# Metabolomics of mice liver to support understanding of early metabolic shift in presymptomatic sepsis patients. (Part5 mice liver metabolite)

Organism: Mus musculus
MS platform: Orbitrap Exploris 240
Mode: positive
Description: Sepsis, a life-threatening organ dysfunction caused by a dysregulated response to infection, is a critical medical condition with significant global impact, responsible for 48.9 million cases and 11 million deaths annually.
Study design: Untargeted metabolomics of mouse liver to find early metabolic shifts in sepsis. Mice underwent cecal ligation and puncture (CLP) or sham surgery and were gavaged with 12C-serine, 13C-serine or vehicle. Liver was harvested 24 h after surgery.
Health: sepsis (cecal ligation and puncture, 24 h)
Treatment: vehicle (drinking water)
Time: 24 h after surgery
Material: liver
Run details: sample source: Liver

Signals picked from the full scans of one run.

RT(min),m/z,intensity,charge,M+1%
6.45,139.075,7.3e4,-,-
6.46,202.107,4.6e5,-,-
6.46,216.123,4.6e5,-,-
6.46,272.089,4.2e5,-,-
6.46,724.380,3.5e5,2,73
6.46,332.218,3.4e5,-,-
6.46,724.129,3.1e5,2,135
6.46,260.130,2.7e5,-,-
6.46,701.044,2.6e5,3,135
6.46,526.833,2.5e5,-,-
6.46,156.102,2.2e5,-,-
6.46,462.291,1.1e5,-,-
6.46,702.047,1.0e5,-,-
6.46,198.112,8.5e4,-,-
6.46,184.097,8.2e4,-,-
6.46,188.128,7.6e4,-,-
6.47,583.377,3.3e5,2,73
6.47,733.902,2.7e5,2,80
6.47,695.869,2.3e5,2,50
6.47,588.313,2.1e5,2,69
6.47,696.119,1.8e5,-,-
6.47,658.360,1.8e5,2,65
6.47,678.361,1.6e5,-,-
6.47,389.588,1.4e5,3,40
6.47,786.395,1.0e5,-,-
6.47,722.806,8.3e4,-,-
6.49,205.083,8.4e5,1,11
6.49,117.070,8.2e5,1,10
6.49,371.228,5.5e5,-,-
6.49,784.083,3.6e5,3,111
6.49,588.565,2.9e5,-,-
6.49,573.817,2.4e5,2,53
6.49,249.127,2.0e5,-,-
6.49,359.229,1.8e5,-,-
6.49,460.239,1.8e5,-,-
6.49,328.197,1.7e5,-,-
6.49,649.869,1.3e5,-,-
6.49,222.149,1.1e5,-,-
6.50,530.320,1.7e5,2,55
6.50,611.801,1.5e5,-,-
6.50,433.581,1.0e5,-,-
6.50,334.179,9.0e4,-,-
6.50,755.393,8.1e4,-,-
6.50,559.672,7.8e4,-,-
6.51,762.415,6.0e5,2,82
6.51,430.244,3.9e5,-,-
6.51,478.319,3.1e5,-,-
6.51,458.309,2.8e5,-,-
6.51,472.324,2.7e5,-,-
6.51,378.734,2.7e5,-,-
6.51,822.775,2.4e5,3,132
6.51,683.855,2.1e5,2,74
6.51,508.612,1.7e5,3,107
6.51,158.118,1.3e5,-,-
6.51,470.297,1.2e5,-,-
6.51,723.372,1.1e5,-,-
6.51,647.323,9.8e4,-,-
6.51,200.128,9.3e4,-,-
6.51,218.139,8.6e4,-,-
6.51,691.009,7.9e4,-,-
6.51,179.128,7.6e4,-,-
6.52,628.403,3.1e5,-,-
6.52,782.146,2.3e5,-,-
6.52,782.396,1.9e5,-,-
6.52,675.881,1.8e5,2,82
6.52,473.578,1.5e5,3,83
6.52,617.584,1.1e5,-,-
6.52,586.831,1.0e5,-,-
6.52,829.410,9.9e4,-,-
6.52,191.128,7.9e4,-,-
6.53,174.149,6.9e5,-,-
6.53,446.260,5.0e5,1,27
6.53,546.314,3.4e5,-,-
6.53,673.358,3.2e5,2,63
6.53,287.137,3.1e5,-,-
6.53,787.955,3.0e5,2,74
6.53,243.170,2.8e5,-,-
6.53,387.261,2.6e5,-,-
6.53,526.961,2.6e5,3,95
6.53,401.287,2.2e5,-,-
6.53,414.249,2.1e5,-,-
6.53,166.086,1.6e5,-,-
6.53,636.357,1.5e5,-,-
6.53,297.191,1.5e5,-,-
6.53,868.427,1.1e5,-,-
6.53,637.886,1.1e5,-,-
6.53,160.133,1.1e5,-,-
6.53,843.017,1.1e5,-,-
6.54,578.953,6.9e5,3,91
6.54,491.250,4.2e5,1,27
6.54,386.719,3.2e5,-,-
6.54,514.256,2.7e5,2,65
6.54,601.289,2.3e5,2,58
6.54,565.856,1.9e5,-,-
6.54,314.217,1.3e5,-,-
6.54,99.044,1.1e5,-,-
6.54,157.086,7.6e4,-,-
6.55,624.843,5.6e5,2,63
6.55,372.202,3.6e5,-,-
6.55,195.088,2.0e5,-,-
6.55,702.372,1.8e5,-,-
6.55,418.265,1.6e5,-,-
6.55,683.390,9.6e4,-,-
6.55,217.107,8.7e4,-,-
6.56,478.272,5.0e5,2,50
6.56,782.933,3.3e5,2,90
6.56,503.325,3.1e5,-,-
6.56,252.166,2.8e5,-,-
6.56,553.014,2.7e5,3,86
6.56,485.327,1.7e5,-,-
6.56,364.227,1.6e5,-,-
6.56,638.387,1.2e5,-,-
6.57,231.170,5.7e5,-,-
6.57,304.166,5.0e5,-,-
6.57,781.404,3.8e5,2,70
6.57,578.860,2.2e5,-,-
6.57,438.725,1.6e5,-,-
6.57,253.100,1.0e5,-,-
6.59,874.831,7.7e5,-,-
6.59,875.031,6.8e5,-,-
6.59,729.194,5.3e5,3,76
6.59,251.139,5.2e5,-,-
6.59,874.630,4.8e5,1,49
6.59,875.232,4.8e5,-,-
6.59,729.026,4.3e5,3,137
6.59,329.150,3.5e5,-,-
6.59,243.170,3.2e5,-,-
6.59,875.431,2.7e5,-,-
6.59,698.039,2.6e5,-,-
6.59,223.154,2.3e5,-,-
6.59,874.431,2.0e5,-,-
6.59,732.857,1.7e5,-,-
6.59,698.374,1.4e5,-,-
6.59,487.219,1.3e5,-,-
6.59,879.226,1.2e5,-,-
6.59,647.831,8.1e4,-,-
6.60,383.723,4.2e5,2,42
6.60,467.237,2.9e5,2,43
6.60,846.467,2.6e5,2,106
6.60,472.325,2.5e5,-,-
6.60,371.235,2.5e5,-,-
6.60,558.832,2.2e5,-,-
6.60,372.223,2.1e5,-,-
6.60,267.168,2.1e5,-,-
6.60,603.849,2.1e5,-,-
6.60,807.241,2.0e5,3,76
6.60,807.406,1.5e5,-,-
6.60,691.922,1.1e5,-,-
6.60,877.833,1.1e5,-,-
6.60,797.201,8.5e4,-,-
6.60,731.695,7.1e4,-,-
6.61,331.989,7.9e5,3,70
6.61,607.369,7.4e5,3,97
6.61,574.319,4.3e5,2,72
6.61,636.347,4.2e5,2,62
6.61,490.287,3.8e5,-,-
6.61,274.176,3.5e5,-,-
6.61,524.003,3.3e5,-,-
6.61,511.793,3.2e5,2,60
6.61,497.480,2.9e5,2,69
6.61,522.340,2.9e5,-,-
6.61,336.192,2.6e5,-,-
6.61,368.161,2.3e5,-,-
6.61,302.207,2.3e5,-,-
6.61,358.174,1.7e5,-,-
6.61,692.208,1.7e5,-,-
6.61,612.041,1.4e5,-,-
6.61,256.166,1.4e5,-,-
6.61,877.633,1.1e5,-,-
6.61,296.158,1.1e5,-,-
6.61,797.000,1.1e5,-,-
6.61,581.668,9.9e4,-,-
6.61,547.280,8.6e4,-,-
6.61,878.435,8.3e4,-,-
6.62,518.801,4.1e5,2,59
6.62,254.094,3.0e5,-,-
6.62,637.298,2.9e5,2,73
6.62,617.815,2.5e5,2,75
6.62,302.196,2.5e5,-,-
6.62,225.160,2.3e5,-,-
6.62,373.281,2.1e5,-,-
6.63,401.287,6.2e5,-,-
6.63,747.729,5.0e5,3,127
6.63,233.149,3.8e5,-,-
6.63,495.329,3.1e5,-,-
6.63,580.070,2.6e5,-,-
6.63,568.346,2.4e5,2,63
6.63,187.096,2.2e5,-,-
6.63,171.102,2.1e5,-,-
6.63,213.160,1.8e5,-,-
6.63,769.197,1.7e5,-,-
6.63,772.757,1.5e5,3,104
6.63,449.441,1.4e5,-,-
6.63,671.446,1.3e5,-,-
6.63,586.337,1.2e5,3,157
6.63,111.080,1.2e5,-,-
6.63,580.321,1.2e5,-,-
6.63,566.795,1.0e5,-,-
6.63,209.078,9.6e4,-,-
6.63,548.292,9.6e4,-,-
6.64,514.981,3.3e5,3,66
6.64,831.416,2.0e5,-,-
6.64,769.399,2.0e5,-,-
6.64,831.616,1.8e5,-,-
6.64,453.756,1.7e5,-,-
6.64,831.217,1.5e5,-,-
6.64,358.244,1.1e5,-,-
6.64,474.289,9.5e4,-,-
6.65,377.146,4.9e5,-,-
6.65,399.128,3.2e5,-,-
6.65,334.223,3.0e5,-,-
6.65,262.165,2.6e5,-,-
6.65,608.296,1.8e5,-,-
6.65,607.847,1.6e5,-,-
6.65,212.118,1.4e5,-,-
6.65,651.707,1.2e5,3,101
6.66,483.762,6.4e5,2,59
6.66,316.223,6.2e5,-,-
6.66,599.980,6.0e5,3,83
6.66,328.223,5.0e5,-,-
6.66,853.475,4.7e5,2,93
6.66,516.339,4.0e5,-,-
6.66,338.205,3.3e5,-,-
6.66,596.328,2.6e5,2,58
6.66,559.801,2.1e5,-,-
6.66,708.740,1.6e5,3,127
6.66,160.133,1.5e5,-,-
6.66,203.139,1.3e5,-,-
6.66,836.416,1.2e5,-,-
6.66,653.333,1.2e5,-,-
6.66,836.584,9.5e4,-,-
6.67,534.312,3.2e5,-,-
6.67,577.280,2.7e5,2,49
6.67,392.218,2.4e5,-,-
6.67,829.210,2.4e5,-,-
6.67,198.160,2.4e5,-,-
6.67,604.985,2.1e5,3,117
6.67,225.121,1.7e5,-,-
6.67,784.404,1.4e5,-,-
6.67,772.403,1.2e5,-,-
6.67,97.101,7.3e4,-,-
6.69,477.618,7.1e5,3,71
6.69,741.384,4.5e5,3,105
6.69,267.168,4.1e5,-,-
6.69,86.096,3.0e5,-,-
6.69,828.959,2.5e5,2,64
6.69,416.249,2.1e5,-,-
6.69,143.107,2.0e5,-,-
6.69,186.112,1.4e5,-,-
6.69,253.116,1.4e5,-,-
6.69,663.369,1.3e5,-,-
6.69,208.133,7.9e4,-,-
6.70,239.137,4.8e5,-,-
6.70,375.130,4.7e5,-,-
6.70,267.134,4.4e5,-,-
6.70,263.139,3.7e5,-,-
6.70,360.213,3.7e5,-,-
6.70,582.810,3.5e5,-,-
6.70,469.607,3.4e5,3,61
6.70,582.560,3.3e5,-,-
6.70,397.112,3.3e5,-,-
6.70,703.906,3.0e5,2,75
6.70,146.118,2.8e5,-,-
6.70,428.205,2.7e5,-,-
6.70,219.113,2.3e5,-,-
6.70,207.057,2.2e5,-,-
6.70,776.411,2.2e5,3,137
6.70,621.321,2.0e5,-,-
6.70,199.126,1.9e5,-,-
6.70,500.234,1.6e5,-,-
6.70,495.773,1.5e5,-,-
6.70,812.080,1.5e5,3,76
6.70,483.647,1.3e5,3,93
6.70,185.128,7.6e4,-,-
6.71,670.851,3.8e5,2,93
6.71,297.127,3.6e5,-,-
6.71,226.081,3.4e5,-,-
6.71,493.621,3.3e5,3,78
6.71,267.180,3.1e5,-,-
6.71,165.091,1.9e5,-,-
6.71,336.138,1.7e5,-,-
6.71,201.123,1.4e5,-,-
6.71,739.930,1.1e5,-,-
6.71,554.811,1.1e5,2,67
6.71,148.039,1.1e5,-,-
6.71,141.102,9.3e4,-,-
6.71,602.666,8.2e4,3,131
6.71,759.604,7.7e4,-,-
6.72,412.210,3.6e5,-,-
6.72,257.150,2.4e5,-,-
6.72,73.065,2.3e5,-,-
6.72,670.916,1.8e5,-,-
6.72,295.114,1.7e5,-,-
6.72,275.160,1.4e5,-,-
6.72,490.795,9.1e4,-,-
6.73,275.113,6.9e5,1,14
6.73,247.165,3.1e5,-,-
6.73,129.091,1.2e5,-,-
6.73,394.197,1.1e5,-,-
6.73,723.806,1.0e5,-,-
6.73,723.604,8.2e4,-,-
6.73,83.085,7.8e4,-,-
6.74,186.149,5.0e5,-,-
6.74,357.215,5.0e5,2,41
6.74,306.191,3.8e5,-,-
6.74,713.422,2.9e5,1,42
6.74,730.741,2.7e5,-,-
6.74,728.870,2.4e5,-,-
6.74,703.610,2.1e5,2,52
6.74,703.861,2.1e5,-,-
6.74,422.582,1.7e5,-,-
6.74,578.340,1.7e5,-,-
6.74,240.181,1.7e5,-,-
6.74,524.830,1.5e5,2,54
6.74,393.755,1.5e5,-,-
6.74,373.245,1.3e5,-,-
6.74,697.124,1.1e5,-,-
6.74,730.575,1.1e5,-,-
6.74,937.478,1.0e5,3,229
6.74,551.315,9.2e4,-,-
6.74,736.388,7.7e4,-,-
6.75,720.377,6.9e5,2,87
6.75,340.260,5.2e5,-,-
6.75,206.154,4.4e5,-,-
6.75,881.460,3.9e5,2,79
6.75,593.667,3.8e5,3,85
6.75,525.299,3.5e5,2,57
6.75,587.976,3.1e5,3,100
6.75,123.117,3.0e5,-,-
6.75,764.916,2.4e5,2,73
6.75,107.085,2.3e5,-,-
6.75,755.896,1.8e5,2,92
6.75,209.115,1.7e5,-,-
6.75,243.170,1.7e5,-,-
6.75,480.587,1.6e5,-,-
6.75,656.041,1.4e5,-,-
6.75,271.115,1.0e5,-,-
6.75,151.112,9.0e4,-,-
6.76,310.150,3.5e5,-,-
6.76,273.121,3.5e5,-,-
6.76,132.102,3.3e5,-,-
6.76,518.291,3.2e5,2,68
6.76,460.276,2.5e5,-,-
6.76,648.114,1.9e5,-,-
6.76,790.180,1.9e5,-,-
6.76,180.102,1.9e5,-,-
6.76,849.474,1.7e5,-,-
6.76,658.652,1.5e5,3,84
6.76,498.294,1.4e5,3,112
6.76,764.668,1.4e5,2,135
6.76,789.929,1.1e5,-,-
6.76,815.428,9.3e4,-,-
6.77,550.002,7.0e5,3,80
6.77,233.102,4.2e5,-,-
6.77,315.105,3.9e5,-,-
6.77,606.315,3.9e5,-,-
6.77,661.135,3.4e5,-,-
6.77,362.208,3.3e5,-,-
6.77,660.885,3.0e5,2,58
6.77,535.688,2.9e5,-,-
6.77,634.682,2.4e5,3,116
6.77,692.814,2.1e5,2,65
6.77,293.123,2.1e5,-,-
6.77,626.357,2.1e5,-,-
6.77,734.374,2.1e5,-,-
6.77,117.091,2.0e5,-,-
6.77,301.152,1.5e5,-,-
6.77,800.094,1.2e5,3,107
6.77,435.272,1.2e5,-,-
6.77,190.086,8.1e4,-,-
6.79,193.143,4.4e5,-,-
6.79,346.324,2.6e5,-,-
6.79,676.358,1.9e5,-,-
6.79,782.954,1.9e5,-,-
6.79,474.256,1.7e5,-,-
6.79,472.782,1.7e5,-,-
6.79,782.810,1.6e5,-,-
6.79,737.363,1.3e5,-,-
6.79,733.130,1.0e5,-,-
6.79,402.269,8.3e4,-,-
6.79,181.122,7.6e4,-,-
6.80,577.641,2.7e5,3,89
6.80,768.429,2.0e5,2,98
6.80,654.849,1.7e5,-,-
6.80,783.404,1.5e5,-,-
6.80,589.824,8.9e4,-,-
6.80,607.672,7.7e4,-,-
6.81,666.867,8.3e5,2,60
6.81,401.276,4.2e5,-,-
6.81,682.332,3.3e5,3,86
6.81,215.125,3.0e5,-,-
6.81,521.970,2.9e5,-,-
6.81,677.857,2.6e5,-,-
6.81,592.690,2.2e5,-,-
6.81,88.021,2.1e5,-,-
6.81,328.233,1.5e5,-,-
6.81,711.165,1.3e5,-,-
6.81,311.206,1.2e5,-,-
6.81,127.075,1.0e5,-,-
6.81,645.347,9.3e4,-,-
